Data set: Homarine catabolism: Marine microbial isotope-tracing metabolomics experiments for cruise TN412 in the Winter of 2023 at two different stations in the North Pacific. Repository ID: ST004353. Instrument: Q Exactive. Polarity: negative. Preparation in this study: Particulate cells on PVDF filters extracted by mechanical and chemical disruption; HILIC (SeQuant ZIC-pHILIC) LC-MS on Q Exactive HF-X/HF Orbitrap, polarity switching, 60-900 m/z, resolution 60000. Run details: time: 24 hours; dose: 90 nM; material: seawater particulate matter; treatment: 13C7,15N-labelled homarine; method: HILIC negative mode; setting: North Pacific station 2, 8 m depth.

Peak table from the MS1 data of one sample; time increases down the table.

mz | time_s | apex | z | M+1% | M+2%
75.019 | 1446 | 4.5e4 | - | - | -
109.014 | 1447 | 9.1e4 | - | - | -
222.930 | 1447 | 4.8e4 | - | - | -
137.071 | 1447 | 4.5e4 | - | - | -
207.953 | 1448 | 4.2e4 | - | - | -
125.054 | 1449 | 5.6e4 | - | - | -
128.009 | 1449 | 5.2e4 | - | - | -
121.059 | 1449 | 4.0e4 | - | - | -
124.073 | 1449 | 4.0e4 | - | - | -
158.046 | 1450 | 7.3e4 | - | - | -
197.068 | 1450 | 6.2e4 | - | - | -
183.040 | 1450 | 4.8e4 | - | - | -
82.048 | 1450 | 4.7e4 | - | - | -
244.084 | 1451 | 8.0e4 | - | - | -
159.040 | 1451 | 6.2e4 | - | - | -
186.051 | 1451 | 5.5e4 | - | - | -
179.046 | 1451 | 5.1e4 | - | - | -
104.034 | 1451 | 4.8e4 | - | - | -
112.039 | 1452 | 2.7e5 | - | - | -
112.014 | 1452 | 1.1e5 | - | - | -
135.038 | 1452 | 1.0e5 | - | - | -
128.045 | 1452 | 9.8e4 | - | - | -
80.013 | 1452 | 9.4e4 | - | - | -
106.016 | 1452 | 7.5e4 | - | - | -
103.029 | 1452 | 7.4e4 | - | - | -
61.988 | 1452 | 6.8e4 | - | - | -
248.079 | 1452 | 5.8e4 | - | - | -
161.035 | 1452 | 5.1e4 | - | - | -
73.039 | 1452 | 4.8e4 | - | - | -
176.065 | 1452 | 4.4e4 | - | - | -
141.049 | 1452 | 3.8e4 | - | - | -
112.984 | 1452 | 3.7e4 | - | - | -
129.030 | 1453 | 2.8e5 | - | - | -
190.062 | 1453 | 1.5e5 | - | - | -
207.052 | 1453 | 1.0e5 | - | - | -
176.082 | 1453 | 6.7e4 | - | - | -
132.029 | 1453 | 6.6e4 | - | - | -
183.067 | 1453 | 5.3e4 | - | - | -
165.066 | 1453 | 5.3e4 | - | - | -
61.036 | 1454 | 8.8e4 | - | - | -
